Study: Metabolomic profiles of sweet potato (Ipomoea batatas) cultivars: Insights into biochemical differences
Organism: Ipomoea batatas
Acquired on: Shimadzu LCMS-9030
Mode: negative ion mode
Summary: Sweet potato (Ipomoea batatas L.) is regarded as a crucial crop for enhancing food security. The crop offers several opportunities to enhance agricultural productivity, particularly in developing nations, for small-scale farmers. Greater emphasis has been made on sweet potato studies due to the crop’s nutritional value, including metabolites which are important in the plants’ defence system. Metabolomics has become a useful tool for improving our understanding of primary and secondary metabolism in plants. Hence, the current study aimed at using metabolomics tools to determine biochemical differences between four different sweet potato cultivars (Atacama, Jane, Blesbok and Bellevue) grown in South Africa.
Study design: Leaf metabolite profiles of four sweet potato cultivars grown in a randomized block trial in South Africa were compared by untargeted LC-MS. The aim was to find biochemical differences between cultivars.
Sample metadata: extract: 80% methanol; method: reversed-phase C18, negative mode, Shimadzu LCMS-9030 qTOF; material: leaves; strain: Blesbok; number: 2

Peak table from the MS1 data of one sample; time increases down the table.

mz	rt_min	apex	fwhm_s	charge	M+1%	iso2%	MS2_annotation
553.270	6.94	7.3e3	13	-	-	-
577.439	6.96	4.6e3	6	-	-	-
520.269	6.97	2.2e4	8	1	28	-	C24H43NO9P-
593.418	6.98	3.3e3	2	-	-	-
505.258	6.99	6.0e3	8	1	31	-
504.311	7.00	1.1e4	17	-	-	-	C25H47NO7P-
863.388	7.00	3.9e3	12	-	-	-
577.416	7.02	5.8e3	3	-	-	-
431.221	7.02	2.5e4	11	-	-	-
432.225	7.04	6.0e3	10	-	-	-
499.269	7.04	3.7e3	8	-	-	-
443.221	7.05	2.3e4	12	1	26	-	C22H36O7P-
554.303	7.06	3.8e3	7	-	-	-
564.332	7.08	4.4e4	17	-	-	-	LPC 18:2, C26H50NO7P [M+HCOO]-
636.262	7.08	3.7e3	18	1	51	-
353.201	7.11	4.0e3	9	-	-	-
537.329	7.12	4.2e3	5	1	31	-
563.345	7.17	4.0e3	5	-	-	-
579.286	7.21	1.3e5	11	-	-	-
647.274	7.21	6.4e3	11	1	38	-
580.289	7.22	4.1e4	11	1	38	9
595.290	7.23	2.2e5	9	1	30	7
663.278	7.26	1.2e4	10	1	35	-
596.442	7.27	3.9e3	2	-	-	-
595.437	7.29	6.1e3	5	-	-	-
951.479	7.29	4.3e3	4	1	78	44
579.165	7.29	4.0e3	2	-	-	-
397.227	7.29	3.3e3	10	1	31	-
311.169	7.29	1.6e4	16	1	22	-	C17H27O3S-
421.228	7.29	7.8e3	6	-	-	-
657.368	7.29	3.8e3	6	1	37	-
116.928	7.30	7.6e3	10	-	-	-
639.369	7.30	6.5e3	6	-	-	-
579.448	7.30	3.9e3	4	-	-	-
425.149	7.31	7.0e3	6	1	28	46
115.920	7.31	6.1e3	9	-	-	-
100.933	7.31	3.9e3	10	-	-	-
377.143	7.32	3.1e4	6	1	33	12
638.366	7.32	1.2e4	6	-	-	-
396.117	7.32	6.6e3	8	-	-	-
439.247	7.32	5.1e3	6	1	28	-
277.217	7.33	1.1e4	6	-	-	-
566.347	7.34	5.5e3	7	-	-	-
819.529	7.35	6.1e3	9	1	52	20
544.267	7.36	8.3e3	4	1	29	-
433.237	7.37	4.1e4	8	1	24	5
476.279	7.37	1.6e5	8	1	27	5	C23H43NO7P-
507.274	7.39	9.6e3	9	-	-	-
293.179	7.40	5.3e3	7	1	19	-
513.225	7.40	1.1e4	17	1	28	10
476.411	7.42	4.8e3	7	-	-	-
891.482	7.43	4.3e3	7	1	50	-	C44H77O14P2-
445.237	7.44	3.8e5	13	1	25	5	C22H38O7P-
481.258	7.44	2.7e5	10	1	25	-	LPG 16:1, C22H43O9P [M-H]-
576.205	7.44	7.3e3	8	-	-	-
545.163	7.44	2.2e4	8	1	38	15
581.184	7.44	1.3e4	7	-	-	-
963.524	7.44	4.2e3	7	1	47	-	C44H85O18P2-
605.242	7.44	4.1e3	9	1	46	14
949.486	7.44	3.8e3	9	-	-	-
582.187	7.46	4.4e3	8	-	-	-
555.286	7.48	2.3e5	10	1	28	11	C25H47O11S-
877.404	7.48	8.8e3	16	1	55	20
556.426	7.48	3.9e3	3	-	-	-
556.167	7.48	3.5e3	2	-	-	-
572.294	7.50	3.9e3	8	-	-	-
555.199	7.51	4.2e3	2	1	36	-
571.290	7.52	1.2e4	8	-	-	-	LPI 16:0, C25H49O12P [M-H]-
623.273	7.54	5.5e3	14	-	-	-	C26H48NaO13S-
555.185	7.54	3.4e3	2	-	-	-
407.221	7.54	8.5e3	17	-	-	-
635.253	7.54	5.4e3	6	-	-	-
481.391	7.54	3.5e3	24	-	-	-
445.386	7.55	4.3e3	16	-	-	-
277.157	7.56	3.7e3	2	-	-	-
555.430	7.59	5.7e3	5	-	-	-
642.397	7.60	5.0e3	5	-	-	-
398.133	7.60	4.7e3	4	1	33	35
379.159	7.60	9.6e3	6	1	33	9
555.162	7.60	4.6e3	1	-	-	-
325.185	7.61	1.8e4	13	-	-	-
326.188	7.62	3.9e3	13	-	-	-
715.372	7.63	6.0e3	9	1	45	16
482.398	7.63	4.4e3	1	-	-	-
549.246	7.64	1.2e4	9	1	28	-
445.364	7.66	4.7e3	8	-	-	-
452.279	7.68	6.9e3	9	-	-	-	C21H43NO7P-
409.237	7.68	3.8e3	14	-	-	-
445.367	7.70	4.2e3	1	-	-	-
483.273	7.71	1.4e5	9	1	25	5
551.261	7.71	5.9e3	9	1	27	-
583.198	7.72	3.4e3	7	1	47	-
597.306	7.74	9.4e3	9	-	-	-	LPI 18:1, C27H51O12P [M-H]-
581.301	7.74	8.0e4	9	1	30	12
483.407	7.76	5.0e3	10	-	-	-
607.258	7.77	7.3e3	5	-	-	-
547.305	7.79	3.6e4	10	-	-	-
548.309	7.81	1.1e4	10	-	-	-
355.159	7.82	6.5e3	4	1	35	-
594.397	7.82	4.2e3	3	1	51	18
447.403	7.83	4.5e3	2	-	-	-
583.227	7.83	4.2e3	11	1	36	-
515.240	7.86	2.1e4	19	1	31	-
447.526	7.86	3.4e3	15	-	-	-
917.495	7.88	1.0e4	10	1	53	17
549.181	7.88	4.6e3	11	-	-	-
447.851	7.88	3.6e3	7	-	-	-
447.416	7.88	6.7e3	15	-	-	-
478.295	7.89	7.5e3	13	1	29	-	C23H45NO7P-
566.152	7.89	4.2e3	11	1	37	-
548.181	7.89	1.2e4	11	-	-	-
447.390	7.89	7.3e3	15	-	-	-
448.766	7.89	3.5e3	15	-	-	-
448.256	7.89	1.8e5	17	1	18	3
447.699	7.89	3.4e3	15	-	-	-
447.727	7.90	4.0e3	9	-	-	-
447.966	7.91	3.4e3	7	-	-	-
447.898	7.91	3.6e3	2	-	-	-
447.802	7.93	3.7e3	9	-	-	-
447.870	7.94	3.6e3	14	-	-	-
279.168	7.94	1.5e4	16	-	-	-
547.178	7.95	3.1e4	11	-	-	-
891.479	7.95	9.3e3	16	-	-	-
521.162	7.96	1.7e4	18	-	-	-
447.824	7.96	3.9e3	6	-	-	-
447.593	7.96	3.9e3	14	-	-	-
280.171	7.96	3.4e3	7	-	-	-
892.483	7.96	4.6e3	16	-	-	-
421.381	7.96	4.5e3	26	-	-	-
522.165	7.98	5.9e3	17	-	-	-
619.258	7.98	7.6e3	8	1	46	-
447.565	8.01	3.6e3	5	-	-	-
447.253	8.01	5.2e5	19	-	-	-
447.968	8.01	3.6e3	4	-	-	-
447.853	8.02	3.3e3	2	3	87	-
869.497	8.02	2.8e4	6	1	44	14
895.513	8.02	1.9e4	5	1	49	17
843.482	8.02	9.8e3	8	1	48	13	C40H77O14P2-
279.233	8.02	7.5e3	15	-	-	-
421.237	8.03	4.1e5	21	1	25	-	C20H38O7P-
185.022	8.03	4.0e3	9	-	-	-
448.217	8.03	3.4e3	15	-	-	-
685.483	8.03	3.8e3	68	-	-	-	C38H70O8P-
447.893	8.04	3.5e3	3	-	-	-
340.204	8.05	6.4e3	8	-	-	-
448.365	8.05	4.1e3	13	-	-	-
339.200	8.06	2.8e4	8	-	-	-
448.371	8.07	3.5e3	2	-	-	-
445.244	8.09	6.8e3	8	-	-	-
443.248	8.10	2.7e4	5	1	42	-
479.225	8.11	5.2e3	5	1	43	50
447.405	8.11	4.2e3	2	-	-	-
489.224	8.13	1.3e4	24	-	-	-
447.400	8.13	4.5e3	1	-	-	-
448.385	8.13	5.0e3	2	-	-	-
490.228	8.15	3.6e3	23	-	-	-
422.363	8.15	3.5e3	4	-	-	-
865.463	8.16	4.0e3	19	1	45	-
591.263	8.17	2.4e4	7	1	43	11
421.361	8.32	5.1e3	12	-	-	-
255.175	8.35	3.7e3	6	-	-	-
423.252	8.36	2.3e5	12	-	-	-	C20H40O7P-
523.178	8.36	4.2e3	12	1	39	-
424.256	8.37	5.0e4	12	1	20	-
491.240	8.37	1.3e4	12	1	27	-
872.522	8.48	9.6e3	17	-	-	-
457.373	8.48	3.6e3	6	-	-	-
786.576	8.49	9.0e3	18	-	-	-	C43H80NO11-
776.547	8.49	6.5e3	16	1	48	47
873.525	8.49	6.2e3	17	-	-	-
740.570	8.49	4.1e3	17	-	-	-
787.579	8.51	4.7e3	18	-	-	-
383.190	8.58	6.8e3	7	1	39	-
517.256	8.64	6.0e3	11	-	-	-	C23H43NaO9P-
450.272	8.64	1.8e4	11	1	20	-
449.268	8.66	7.4e4	11	-	-	-
964.395	8.75	3.3e3	10	-	-	-
707.467	8.83	4.2e3	79	-	-	-	C40H68O8P-
409.312	8.90	3.3e4	4	1	33	-
473.284	8.93	2.1e4	13	-	-	-
474.287	8.95	7.5e3	11	-	-	-
605.278	8.97	1.3e4	6	1	44	12
431.317	9.04	1.3e4	7	1	33	-
475.285	9.06	5.3e3	12	-	-	-
535.387	9.27	4.3e3	142	-	-	-
619.423	9.32	8.6e3	10	1	43	-
387.291	9.36	6.4e3	6	-	-	-
355.322	9.44	7.4e3	6	1	28	-
607.423	9.59	6.7e3	9	-	-	-
457.373	9.64	3.9e3	79	-	-	-
685.483	9.91	8.4e3	93	1	42	-	C38H70O8P-
831.505	9.93	4.0e3	19	-	-	-
621.439	10.02	1.7e4	12	-	-	-
612.413	10.02	3.6e3	9	-	-	-
611.410	10.04	9.1e3	11	-	-	-
613.408	10.04	3.7e3	11	1	38	-
622.442	10.04	7.4e3	12	1	27	-
971.553	10.14	3.3e3	7	-	-	-
981.582	10.16	1.5e4	8	1	56	-
585.330	10.21	5.3e3	10	1	58	-
748.515	10.34	1.9e4	14	1	50	-
844.490	10.34	1.4e4	13	-	-	-
750.515	10.35	9.1e3	13	-	-	-
758.544	10.35	3.9e4	14	1	48	-	C41H76NO11-
845.493	10.36	8.4e3	12	1	36	-
712.539	10.36	1.6e4	14	1	49	-
826.532	10.36	3.6e3	14	-	-	-	C42H77NNaO13-
751.517	10.37	3.7e3	14	-	-	-
336.859	11.76	5.4e3	21	-	-	-
146.938	11.77	6.3e3	26	-	-	-
190.928	11.81	9.1e3	32	-	-	-
308.864	11.82	7.2e3	21	-	-	-
